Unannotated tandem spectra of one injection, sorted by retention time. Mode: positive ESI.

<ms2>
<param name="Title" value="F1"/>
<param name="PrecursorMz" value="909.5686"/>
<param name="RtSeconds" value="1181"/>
<m_z>171.083 621.323 891.557 892.560 893.561 894.563 909.567</m_z>
<height>4 6 100 60 18 6 45</height>
</ms2>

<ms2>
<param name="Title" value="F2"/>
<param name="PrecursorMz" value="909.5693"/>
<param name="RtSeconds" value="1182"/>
<m_z>171.084 232.154 621.323 891.556 892.560 893.561 909.567</m_z>
<height>5 5 5 100 63 23 46</height>
</ms2>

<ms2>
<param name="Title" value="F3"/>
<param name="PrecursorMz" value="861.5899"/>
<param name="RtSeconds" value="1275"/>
<m_z>535.233 536.240 551.266 567.261 568.268 582.285 583.291 584.295 585.297 861.590</m_z>
<height>7 5 7 12 8 47 98 33 9 100</height>
</ms2>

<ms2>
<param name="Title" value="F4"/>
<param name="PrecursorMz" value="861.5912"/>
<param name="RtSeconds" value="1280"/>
<m_z>184.074 551.266 552.275 567.262 568.268 582.285 583.292 584.295 585.297 861.589</m_z>
<height>5 7 5 7 8 42 89 28 7 100</height>
</ms2>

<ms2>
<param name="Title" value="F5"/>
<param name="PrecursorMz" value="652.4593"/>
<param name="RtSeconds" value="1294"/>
<m_z>140.037 162.019 163.022 652.459</m_z>
<height>4 100 5 28</height>
</ms2>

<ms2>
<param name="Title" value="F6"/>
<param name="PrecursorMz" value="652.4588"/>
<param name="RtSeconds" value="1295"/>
<m_z>140.037 162.019 163.022 164.016 652.458</m_z>
<height>4 100 3 3 30</height>
</ms2>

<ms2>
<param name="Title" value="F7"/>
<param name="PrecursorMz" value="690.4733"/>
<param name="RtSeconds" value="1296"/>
<m_z>140.037 162.019 163.022 164.016 184.073 306.174 350.136 688.456 690.475</m_z>
<height>10 100 4 3 8 8 5 5 31</height>
</ms2>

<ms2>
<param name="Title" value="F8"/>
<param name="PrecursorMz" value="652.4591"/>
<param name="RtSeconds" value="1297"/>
<m_z>140.037 162.019 163.022 164.016 650.444 652.458</m_z>
<height>4 100 4 4 2 31</height>
</ms2>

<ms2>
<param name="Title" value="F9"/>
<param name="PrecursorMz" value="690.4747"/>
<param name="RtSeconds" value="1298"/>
<m_z>140.038 162.019 163.022 164.016 184.074 306.173 350.138 688.454 690.475</m_z>
<height>5 100 5 6 9 4 6 4 30</height>
</ms2>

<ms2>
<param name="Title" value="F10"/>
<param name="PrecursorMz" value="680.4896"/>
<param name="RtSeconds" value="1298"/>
<m_z>137.132 140.037 162.019 163.023 677.512 678.475 678.538 680.488</m_z>
<height>5 4 100 5 4 6 4 17</height>
</ms2>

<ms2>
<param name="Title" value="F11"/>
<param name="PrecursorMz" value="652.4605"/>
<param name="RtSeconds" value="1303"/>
<m_z>148.003 162.019 163.021 652.460</m_z>
<height>4 100 5 28</height>
</ms2>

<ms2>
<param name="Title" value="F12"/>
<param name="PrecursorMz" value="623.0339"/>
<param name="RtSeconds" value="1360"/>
<m_z>331.952 393.972 475.993 477.988 540.005 558.013 623.032</m_z>
<height>25 33 28 47 90 28 100</height>
</ms2>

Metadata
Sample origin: Dictyonella (sponge)
Sample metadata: setting: Solomon Islands; extract: dichloromethane-methanol (1:1); material: frozen sponge tissue; method: C18 reversed phase, positive ESI, Bruker ImpactII Qq-TOF
Study: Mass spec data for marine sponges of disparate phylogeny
